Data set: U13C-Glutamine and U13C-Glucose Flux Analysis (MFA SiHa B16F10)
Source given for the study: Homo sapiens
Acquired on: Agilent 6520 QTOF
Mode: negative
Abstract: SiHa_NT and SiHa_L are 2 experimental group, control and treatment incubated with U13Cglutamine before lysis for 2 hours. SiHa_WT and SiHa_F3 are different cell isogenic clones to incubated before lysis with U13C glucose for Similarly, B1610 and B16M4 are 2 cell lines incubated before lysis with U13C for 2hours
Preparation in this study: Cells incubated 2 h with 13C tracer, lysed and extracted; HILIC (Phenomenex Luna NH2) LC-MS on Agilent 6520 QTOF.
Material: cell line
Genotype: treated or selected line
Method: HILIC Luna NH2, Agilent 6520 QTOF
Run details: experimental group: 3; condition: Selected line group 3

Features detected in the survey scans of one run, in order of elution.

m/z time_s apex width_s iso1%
896.580 250 1.3e3 40 -
768.551 250 1.2e3 44 -
513.303 250 1.2e3 7 -
572.216 251 3.3e3 39 -
91.032 251 2.2e3 57 -
831.507 251 1.8e3 23 -
166.061 251 1.6e3 46 -
913.568 251 1.5e3 29 -
291.098 251 1.2e3 9 -
909.553 252 2.6e3 23 87
483.126 252 2.0e3 20 -
845.563 252 1.9e3 32 -
404.140 252 1.8e3 105 -
827.577 252 1.7e3 39 80
806.505 252 1.2e3 6 -
475.133 253 2.7e3 85 -
805.487 253 2.3e3 9 -
898.579 253 1.4e3 21 -
187.010 253 1.1e3 6 -
809.508 254 2.3e3 20 -
765.540 254 1.9e3 31 68
188.987 254 1.6e3 18 -
227.031 254 1.5e3 23 -
897.575 254 1.3e3 14 -
481.257 255 3.7e3 24 -
871.548 255 3.6e3 24 -
560.210 255 1.2e3 9 -
842.551 256 3.0e3 27 66
816.545 256 1.9e3 10 -
812.521 256 1.8e3 21 -
912.563 257 2.6e3 30 -
482.289 257 2.6e3 22 -
870.576 257 2.4e3 67 -
298.148 257 2.4e3 39 -
811.517 257 2.1e3 20 -
299.128 257 2.1e3 7 -
291.049 257 1.6e3 58 -
822.553 257 1.5e3 9 -
840.552 258 3.4e3 50 -
914.578 258 1.3e3 7 49
291.102 258 1.3e3 11 -
847.558 259 3.0e3 6 76
872.559 259 2.7e3 11 -
180.060 259 2.5e3 45 -
869.555 259 2.3e3 25 -
819.539 259 1.7e3 24 -
815.554 259 1.3e3 16 -
850.554 260 2.5e3 30 64
229.092 260 1.5e3 59 -
876.565 260 1.4e3 23 64
547.223 260 1.3e3 8 -
430.221 260 1.1e3 16 -
873.566 261 2.8e3 18 81
846.565 261 2.2e3 39 -
146.081 261 1.6e3 55 -
895.577 261 1.4e3 25 -
891.578 262 3.3e3 98 -
385.078 262 1.2e3 13 -
286.110 262 1.1e3 5 -
911.567 263 2.4e3 37 -
841.553 263 2.0e3 47 -
914.574 263 1.3e3 41 -
368.060 263 1.1e3 17 -
244.136 264 1.6e3 25 -
600.234 265 2.1e3 58 -
872.583 266 2.2e3 53 -
213.083 266 1.7e3 24 -
168.065 266 1.4e3 45 -
299.117 267 1.7e3 6 -
297.138 268 2.8e3 53 -
442.182 268 2.3e3 15 -
214.088 268 1.4e3 7 -
200.081 269 1.3e3 9 -
265.149 269 1.2e3 22 -
568.494 269 1.1e3 19 -
293.175 271 2.0e3 36 -
374.144 271 1.4e3 6 -
243.062 272 1.8e3 5 -
481.249 272 1.1e3 11 -
329.151 273 1.6e3 12 -
248.974 274 2.7e3 23 -
212.079 274 2.2e3 9 -
120.041 274 1.7e3 67 -
271.224 274 1.6e3 34 -
335.139 274 1.3e3 60 -
235.182 274 1.1e3 25 -
848.597 275 2.1e3 8 -
215.034 275 1.7e3 30 -
200.081 276 1.6e3 20 -
273.103 276 1.3e3 23 -
387.177 277 2.6e3 23 -
779.560 277 1.7e3 42 -
343.162 277 1.3e3 8 -
599.231 279 3.6e3 60 -
213.084 279 2.1e3 18 -
256.135 279 1.3e3 8 -
272.103 280 2.6e3 47 -
291.105 280 1.2e3 14 -
428.178 281 2.7e3 41 -
174.956 282 1.4e3 48 -
286.105 282 1.3e3 14 -
198.074 283 3.1e3 45 -
177.042 283 1.7e3 78 -
227.201 284 1.7e3 42 -
220.054 285 1.3e3 38 -
318.151 286 1.5e3 8 -
152.042 286 1.3e3 100 -
849.608 286 1.3e3 20 -
334.138 286 1.1e3 9 -
343.158 287 1.5e3 23 -
269.135 288 3.5e3 8 -
479.175 288 1.6e3 39 -
329.148 288 1.5e3 12 -
156.064 289 1.2e3 25 -
874.610 290 2.6e3 39 -
875.593 290 1.5e3 14 -
271.228 290 1.3e3 12 -
311.116 290 1.2e3 14 -
319.111 292 2.2e3 32 -
389.307 292 2.1e3 70 -
174.954 292 1.5e3 7 -
93.035 293 2.3e3 87 -
594.508 293 1.3e3 20 46
299.090 293 1.3e3 16 -
346.145 293 1.3e3 17 -
359.118 293 1.3e3 36 -
689.499 293 1.2e3 8 -
534.485 293 1.1e3 22 -
310.135 294 2.5e3 17 -
212.076 294 1.9e3 11 -
766.526 294 1.7e3 66 -
304.036 294 1.4e3 35 -
173.116 294 1.2e3 35 -
476.176 295 2.5e3 29 -
819.571 295 2.1e3 52 -
352.151 296 2.8e3 32 -
895.612 297 3.3e3 38 60
290.044 297 2.2e3 4 -
253.121 297 1.7e3 18 -
377.150 298 2.1e3 13 -
794.556 298 1.1e3 37 -
442.167 299 2.7e3 37 -
291.102 299 1.4e3 22 -
209.070 299 1.1e3 22 -
283.114 300 3.5e3 42 -
235.181 300 1.5e3 45 -
318.126 300 1.4e3 22 -
367.032 300 1.4e3 10 -
304.145 300 1.3e3 16 -
349.151 301 3.7e3 31 -
158.126 301 2.8e3 36 -
290.041 301 1.9e3 8 -
367.105 302 2.0e3 38 -
283.033 302 1.1e3 19 -
921.633 303 2.5e3 31 -
347.079 303 1.2e3 21 -
878.586 303 1.2e3 22 -
359.120 304 1.2e3 13 -
227.998 304 1.2e3 15 -
716.517 305 2.0e3 64 -
194.048 305 1.4e3 17 -
227.995 305 1.4e3 11 -
260.060 305 1.2e3 15 -
181.067 306 1.8e3 11 -
372.116 307 1.8e3 35 -
287.102 307 1.7e3 40 -
922.635 307 1.5e3 32 -
103.055 308 1.7e3 32 -
821.565 308 1.2e3 23 -
220.059 308 1.2e3 31 -
876.593 309 1.6e3 62 64
934.628 309 1.5e3 25 -
336.122 309 1.4e3 38 -
961.646 309 1.1e3 26 -
913.593 309 1.1e3 43 -
131.084 310 3.4e3 18 -
429.162 310 2.5e3 31 -
347.079 310 1.5e3 12 -
290.045 310 1.4e3 6 -
879.586 310 1.4e3 39 73
880.022 310 1.2e3 270 -
765.529 311 3.2e3 55 -
391.155 311 2.1e3 16 -
689.494 311 2.0e3 47 -
483.205 311 2.0e3 32 -
205.086 311 1.9e3 37 -
245.129 311 1.5e3 7 -
331.266 311 1.5e3 13 -
739.512 311 1.2e3 44 -
535.217 312 1.8e3 44 -
155.947 312 1.2e3 26 -
342.145 313 3.7e3 26 -
335.116 313 3.6e3 40 -
494.195 313 2.5e3 25 -
299.080 313 2.5e3 14 -
388.163 313 1.7e3 35 -
242.015 313 1.5e3 12 -
960.644 313 1.5e3 31 -
535.221 313 1.5e3 14 -
198.074 313 1.5e3 32 -
461.181 313 1.3e3 21 -
495.190 313 1.2e3 23 -
286.099 313 1.2e3 20 -
672.491 313 1.1e3 14 -
875.581 314 2.4e3 55 -
352.145 314 2.2e3 7 -
377.049 314 2.0e3 37 -
384.150 314 1.2e3 24 -
852.560 314 1.1e3 32 -
247.042 315 1.9e3 20 -
445.135 315 1.3e3 25 -
407.159 316 2.4e3 80 -
878.581 316 1.3e3 29 -
159.098 317 1.2e3 18 -
415.155 318 3.0e3 38 -
301.097 318 2.2e3 34 -
441.133 318 1.7e3 46 -
291.099 318 1.4e3 17 -
212.078 318 1.3e3 5 -
324.110 319 3.1e3 50 -
225.068 319 2.5e3 38 -
487.177 319 2.0e3 36 38
282.041 319 1.3e3 11 -
310.125 320 3.0e3 21 34
557.239 320 2.9e3 39 25
245.128 321 1.9e3 14 -
373.153 321 1.8e3 8 -
143.107 322 3.3e3 51 -
241.038 322 1.2e3 19 -
413.170 322 1.1e3 14 -
265.147 322 1.1e3 40 -
892.589 323 3.1e3 105 73
772.529 323 2.5e3 47 -
331.269 323 1.4e3 10 -
290.049 323 1.3e3 9 -
642.215 323 1.3e3 27 -
374.125 324 2.8e3 40 -
142.066 324 1.9e3 30 -
212.073 324 1.5e3 7 -
209.071 324 1.1e3 15 -
501.216 324 1.1e3 10 -
171.101 325 1.6e3 50 -
461.187 325 1.3e3 17 -
641.210 326 3.6e3 26 -
310.120 326 2.9e3 25 -
661.268 326 2.4e3 67 -
481.078 326 1.9e3 71 -
283.030 326 1.3e3 36 -
322.008 327 2.0e3 49 -
159.096 327 1.3e3 26 -
277.151 327 1.1e3 21 -
246.074 328 1.9e3 42 -
311.124 328 1.1e3 11 -
346.087 329 1.5e3 8 -
291.099 329 1.3e3 6 -
564.215 330 1.3e3 48 -
255.115 330 1.3e3 18 -
386.154 330 1.1e3 44 -
233.092 331 2.9e3 51 -
390.150 332 2.8e3 5 -
215.033 332 2.4e3 60 -
181.066 332 1.2e3 22 -
217.030 332 1.1e3 55 -
602.329 333 3.5e3 13 33
461.182 333 1.3e3 8 -
341.126 334 1.7e3 46 -
359.120 334 1.5e3 11 -
245.128 335 1.9e3 25 -
843.590 335 1.7e3 61 -
291.102 335 1.2e3 16 -
253.021 336 1.2e3 95 -
209.067 338 1.2e3 13 -
131.060 338 1.2e3 6 -
221.013 339 1.9e3 7 -
805.580 340 2.6e3 65 -
239.024 340 1.1e3 9 -
776.570 341 2.4e3 63 -
842.587 342 3.1e3 92 -
372.110 342 2.2e3 47 -
386.102 342 1.5e3 13 -
188.036 344 1.3e3 35 -
741.525 346 2.2e3 69 -
413.170 346 1.2e3 11 -
230.044 346 1.1e3 25 -
468.162 346 1.1e3 10 -
374.130 347 1.2e3 12 -
346.090 348 1.2e3 14 -
289.101 352 2.5e3 8 -
291.100 352 1.5e3 12 -
468.156 352 1.2e3 9 -
806.564 353 2.4e3 48 -
894.596 355 1.6e3 98 -
662.244 355 1.4e3 28 55
868.584 356 3.6e3 95 -
344.097 356 2.0e3 11 -
131.089 356 1.2e3 10 -
346.087 357 1.2e3 14 -
249.033 357 1.2e3 11 -
310.116 358 1.7e3 34 -
807.569 358 1.4e3 52 39
225.077 358 1.1e3 9 -
869.586 359 2.2e3 108 -
789.582 361 2.3e3 44 -
416.144 363 1.6e3 39 -
702.516 363 1.1e3 15 -
350.151 364 1.3e3 16 -
468.159 366 1.5e3 7 -
248.972 367 3.0e3 193 -
310.901 367 1.2e3 93 -
662.238 367 1.2e3 19 -
141.016 368 1.8e3 128 -
765.543 368 1.6e3 4 -
352.145 368 1.5e3 27 -
751.540 368 1.2e3 63 -
289.057 369 3.0e3 31 -
830.591 369 2.5e3 52 -
289.095 369 2.4e3 17 -
225.075 369 1.2e3 48 -
275.106 370 1.9e3 58 -
335.139 370 1.8e3 11 -
672.496 372 3.8e3 52 45
391.288 372 3.5e3 194 29
173.094 372 1.8e3 10 -
345.137 373 2.5e3 17 -
256.098 373 1.3e3 25 -
831.596 374 1.5e3 47 -
255.112 375 1.4e3 38 -
165.067 376 2.2e3 10 -
387.168 376 1.2e3 6 -
832.582 376 1.2e3 42 -
752.533 376 1.1e3 36 -
802.589 377 1.5e3 42 -
317.124 378 2.0e3 56 -
604.333 379 2.2e3 51 46
413.169 379 1.8e3 78 -
292.888 380 2.2e3 9 -
819.587 380 2.0e3 8 -
702.507 380 1.4e3 18 -
263.017 380 1.4e3 19 -
750.537 382 2.0e3 65 -
331.266 382 1.7e3 64 -
173.090 382 1.6e3 10 -
430.060 382 1.2e3 44 -
173.957 383 3.5e3 125 -
289.063 383 3.4e3 13 -
229.094 383 3.3e3 55 -
774.544 383 3.2e3 50 -
765.555 383 1.6e3 31 -
261.125 383 1.3e3 47 -
443.131 384 2.3e3 28 -
263.023 384 1.7e3 26 -
118.041 384 1.5e3 22 -
388.132 384 1.4e3 15 -
123.049 384 1.2e3 38 -
441.133 385 3.7e3 48 -
174.956 385 2.8e3 86 -
265.148 385 1.3e3 36 -
197.018 385 1.2e3 36 -
764.550 386 3.5e3 39 -
334.135 386 1.8e3 15 -
915.597 386 1.3e3 33 -
598.305 387 2.7e3 37 -
699.509 387 2.5e3 80 40
345.116 387 2.4e3 6 -
223.051 387 1.8e3 44 -
484.221 387 1.2e3 18 -
728.524 388 2.3e3 52 -
445.206 388 1.7e3 41 -
131.067 388 1.3e3 6 -
391.124 389 3.5e3 51 -
325.034 389 1.9e3 33 -
318.101 390 3.5e3 78 -
388.127 390 1.5e3 14 -
336.898 391 2.8e3 85 28
258.921 391 2.6e3 103 -
182.046 391 2.3e3 32 -
1001.923 391 1.4e3 12 -
256.094 391 1.4e3 38 -
242.175 392 1.2e3 12 -
635.207 392 1.2e3 37 -
174.059 393 2.7e3 63 -
352.081 393 2.5e3 64 -
253.020 393 1.8e3 57 -
272.100 393 1.5e3 19 -
432.148 393 1.2e3 35 -
729.527 393 1.1e3 49 -
793.574 394 1.8e3 62 -
157.119 394 1.8e3 8 -
300.117 394 1.2e3 8 -
348.153 395 1.9e3 75 -
286.098 395 1.7e3 21 -
367.242 395 1.6e3 40 -
373.064 395 1.6e3 9 -
289.061 396 3.2e3 32 -
249.034 396 2.0e3 53 -
303.122 396 1.4e3 46 -
285.046 397 2.2e3 75 -
290.059 397 1.2e3 5 -
345.129 398 2.4e3 15 -
794.555 398 2.1e3 61 -
